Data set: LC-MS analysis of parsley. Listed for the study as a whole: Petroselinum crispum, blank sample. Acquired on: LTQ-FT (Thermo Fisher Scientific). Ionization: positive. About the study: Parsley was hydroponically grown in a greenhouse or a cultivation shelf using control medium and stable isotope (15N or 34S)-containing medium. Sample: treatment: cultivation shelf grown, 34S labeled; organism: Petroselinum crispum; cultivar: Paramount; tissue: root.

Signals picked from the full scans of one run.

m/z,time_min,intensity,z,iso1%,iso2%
502.6199,10.16,1.0e5,-,-,-
846.0733,10.16,9.6e4,1,77,-
1105.7467,10.16,8.9e4,-,-,-
481.7787,10.16,8.8e4,-,-,-
519.9632,10.16,8.7e4,-,-,-
613.6921,10.16,8.7e4,-,-,-
483.0735,10.16,8.5e4,-,-,-
517.9655,10.16,8.4e4,2,98,-
479.8496,10.16,8.1e4,-,-,-
552.8662,10.16,7.9e4,-,-,-
516.2302,10.16,7.8e4,-,-,-
483.7234,10.16,7.6e4,-,-,-
789.8136,10.16,7.6e4,-,-,-
921.4649,10.16,7.6e4,-,-,-
450.5062,10.16,7.2e4,-,-,-
517.3444,10.16,6.9e4,-,-,-
568.9301,10.16,6.2e4,-,-,-
1129.4097,10.16,6.1e4,-,-,-
480.1701,10.16,6.1e4,-,-,-
295.9684,10.16,5.7e4,-,-,-
640.8903,10.16,5.6e4,-,-,-
425.2990,10.16,5.6e4,-,-,-
670.7087,10.16,5.5e4,-,-,-
750.9884,10.16,5.4e4,-,-,-
517.2209,10.16,5.2e4,-,-,-
368.5903,10.16,5.2e4,-,-,-
450.7885,10.16,4.9e4,-,-,-
614.2925,10.16,4.9e4,-,-,-
257.9771,10.16,4.9e4,-,-,-
495.4422,10.16,4.8e4,-,-,-
448.2594,10.16,4.6e4,-,-,-
521.4706,10.16,4.6e4,-,-,-
397.9575,10.16,4.4e4,-,-,-
630.4339,10.16,4.3e4,-,-,-
1124.3272,10.16,4.3e4,-,-,-
242.9991,10.16,4.2e4,-,-,-
691.0703,10.16,4.1e4,-,-,-
449.3801,10.16,3.9e4,-,-,-
422.7969,10.16,3.8e4,-,-,-
527.0724,10.16,3.8e4,-,-,-
1351.4560,10.16,3.6e4,-,-,-
359.7386,10.16,3.3e4,-,-,-
310.9751,10.16,3.2e4,-,-,-
1122.3579,10.18,1.2e5,-,-,-
502.6333,10.18,1.2e5,-,-,-
1125.8731,10.18,1.1e5,-,-,-
192.0617,10.18,1.0e5,-,-,-
481.1339,10.18,9.7e4,-,-,-
425.3043,10.18,8.1e4,-,-,-
266.0188,10.18,7.3e4,-,-,-
368.6009,10.18,7.2e4,-,-,-
518.3389,10.18,6.8e4,-,-,-
394.9211,10.18,6.1e4,-,-,-
402.9361,10.18,6.0e4,-,-,-
460.7494,10.18,5.8e4,-,-,-
565.9296,10.18,5.5e4,-,-,-
480.7050,10.18,5.4e4,-,-,-
496.9082,10.18,4.6e4,-,-,-
680.9097,10.18,4.6e4,-,-,-
1118.8658,10.18,4.3e4,-,-,-
169.0452,10.18,4.1e4,-,-,-
747.8645,10.18,3.9e4,-,-,-
614.3450,10.20,7.1e4,-,-,-
691.1368,10.20,5.2e4,-,-,-
502.6491,10.20,4.6e4,-,-,-
1382.2007,10.25,4.0e4,-,-,-
298.7994,10.83,1.1e5,-,-,-
274.8733,10.86,5.0e4,-,-,-
282.8255,10.86,4.0e4,-,-,-
536.7080,10.88,4.2e4,-,-,-
772.6177,10.88,3.0e4,-,-,-
704.6310,10.91,6.5e4,-,-,-
762.5986,10.91,4.3e4,-,-,-
502.6229,10.91,3.7e4,-,-,-
946.4962,10.91,3.4e4,-,-,-
870.4861,10.91,3.3e4,-,-,-
450.7483,10.93,1.0e5,-,-,-
434.7745,10.93,6.0e4,-,-,-
862.5349,10.93,5.2e4,-,-,-
452.7464,10.93,4.0e4,-,-,-
780.5704,10.93,3.7e4,-,-,-
292.8453,10.93,3.5e4,-,-,-
846.5620,10.93,3.3e4,-,-,-
864.5322,10.93,3.2e4,-,-,-
622.6472,10.93,2.7e4,-,-,-
794.5471,10.96,6.9e4,-,-,-
560.6342,10.96,6.4e4,-,-,-
789.8575,10.96,3.6e4,-,-,-
618.6016,10.96,3.0e4,-,-,-
394.9305,10.96,2.8e4,-,-,-
266.8516,10.96,2.8e4,-,-,-
672.6142,10.96,2.7e4,1,66,-
954.4488,10.96,2.7e4,-,-,-
542.6620,10.98,1.1e5,-,-,-
710.5852,10.98,1.0e5,1,22,49
282.8255,10.98,7.8e4,-,-,-
694.6113,10.98,7.2e4,1,17,41
644.5957,10.98,5.6e4,-,-,-
810.5205,10.98,5.6e4,-,-,-
214.8372,10.98,5.5e4,-,-,-
718.5371,10.98,4.3e4,-,-,-
702.5635,10.98,4.3e4,-,-,-
812.5179,10.98,4.2e4,-,-,-
420.7445,10.98,4.2e4,-,-,-
612.5940,10.98,4.0e4,-,-,-
634.5753,10.98,4.0e4,-,-,-
886.4619,10.98,3.9e4,-,-,-
786.5251,10.98,3.6e4,-,-,-
678.6376,10.98,3.4e4,-,-,-
438.7168,10.98,3.4e4,-,-,-
804.4959,10.98,3.3e4,-,-,-
460.6986,10.98,3.3e4,-,-,-
596.6196,10.98,3.3e4,-,-,-
390.7129,10.98,3.3e4,-,-,-
888.4588,10.98,3.1e4,-,-,-
734.5117,10.98,3.1e4,-,-,-
216.8362,10.98,2.9e4,-,-,-
626.6235,11.01,1.2e5,1,15,46
642.5975,11.01,1.1e5,-,-,-
474.6744,11.01,1.0e5,-,-,-
366.7869,11.01,9.1e4,-,-,-
610.6497,11.01,8.3e4,-,-,-
436.7185,11.01,8.1e4,-,-,-
458.7006,11.01,7.7e4,-,-,-
384.7589,11.01,7.3e4,-,-,-
726.5590,11.01,7.0e4,-,-,-
526.6883,11.01,6.0e4,-,-,-
300.7975,11.01,5.7e4,-,-,-
728.5568,11.01,5.2e4,-,-,-
476.6726,11.01,4.9e4,-,-,-
802.4987,11.01,4.8e4,-,-,-
544.6602,11.01,4.4e4,-,-,-
442.7265,11.01,4.1e4,-,-,-
880.5069,11.01,4.1e4,-,-,-
818.4734,11.01,3.8e4,-,-,-
594.6758,11.01,3.5e4,-,-,-
872.4840,11.01,3.2e4,-,-,-
854.5142,11.01,3.0e4,-,-,-
788.5237,11.01,3.0e4,-,-,-
468.7203,11.03,6.6e4,-,-,-
778.5728,11.03,5.6e4,-,-,-
878.5085,11.03,5.6e4,-,-,-
796.5445,11.03,5.5e4,-,-,-
894.4818,11.03,5.3e4,-,-,-
962.4701,11.03,3.9e4,-,-,-
368.7849,11.03,3.9e4,-,-,-
350.8131,11.03,3.1e4,-,-,-
948.4948,11.03,3.0e4,-,-,-
634.6452,11.05,1.3e5,-,-,-
534.7099,11.05,1.1e5,-,-,-
686.6589,11.05,9.0e4,-,-,-
770.6201,11.05,8.6e4,-,-,-
602.6976,11.05,7.8e4,-,-,-
552.6819,11.05,6.7e4,-,-,-
636.6434,11.05,6.5e4,-,-,-
720.6050,11.05,5.4e4,-,-,-
688.6574,11.05,4.1e4,-,-,-
586.7235,11.05,4.0e4,-,-,-
502.7620,11.05,3.8e4,-,-,-
964.4692,11.05,3.5e4,-,-,-
718.6070,11.08,9.9e4,-,-,-
702.6331,11.08,9.7e4,1,23,-
518.7357,11.08,7.7e4,-,-,-
786.5946,11.08,7.6e4,-,-,-
802.5681,11.08,7.3e4,-,-,-
870.5562,11.08,6.7e4,-,-,-
872.5541,11.08,5.4e4,-,-,-
886.5306,11.08,5.1e4,-,-,-
804.5673,11.08,4.9e4,-,-,-
954.5184,11.08,4.9e4,-,-,-
788.5926,11.08,4.7e4,-,-,-
938.5440,11.08,4.7e4,-,-,-
670.6851,11.08,4.6e4,-,-,-
856.5800,11.08,4.3e4,-,-,-
956.5149,11.08,4.2e4,-,-,-
888.5284,11.08,4.1e4,-,-,-
1038.4886,11.08,3.6e4,-,-,-
604.6956,11.08,3.6e4,-,-,-
922.5721,11.08,3.6e4,-,-,-
940.5419,11.08,3.5e4,-,-,-
772.6183,11.08,3.3e4,-,-,-
972.4885,11.08,3.2e4,-,-,-
754.6467,11.08,3.1e4,-,-,-
1006.5322,11.08,3.1e4,-,-,-
838.6077,11.08,3.0e4,-,-,-
822.6343,11.08,2.8e4,-,-,-
924.5692,11.08,2.7e4,-,-,-
854.5826,11.10,5.2e4,-,-,-
258.8991,11.10,4.6e4,-,-,-
1040.4786,11.10,3.9e4,-,-,-
970.4912,11.10,2.8e4,-,-,-
1022.5047,11.10,2.7e4,-,-,-
274.8732,11.12,1.2e5,-,-,-
614.3126,11.12,1.1e5,-,-,-
698.6757,11.12,3.5e4,-,-,-
552.8895,11.15,1.2e5,-,-,-
691.1082,11.15,1.2e5,-,-,-
502.6307,11.15,6.6e4,-,-,-
578.7714,11.15,6.4e4,-,-,-
394.9259,11.15,5.5e4,-,-,-
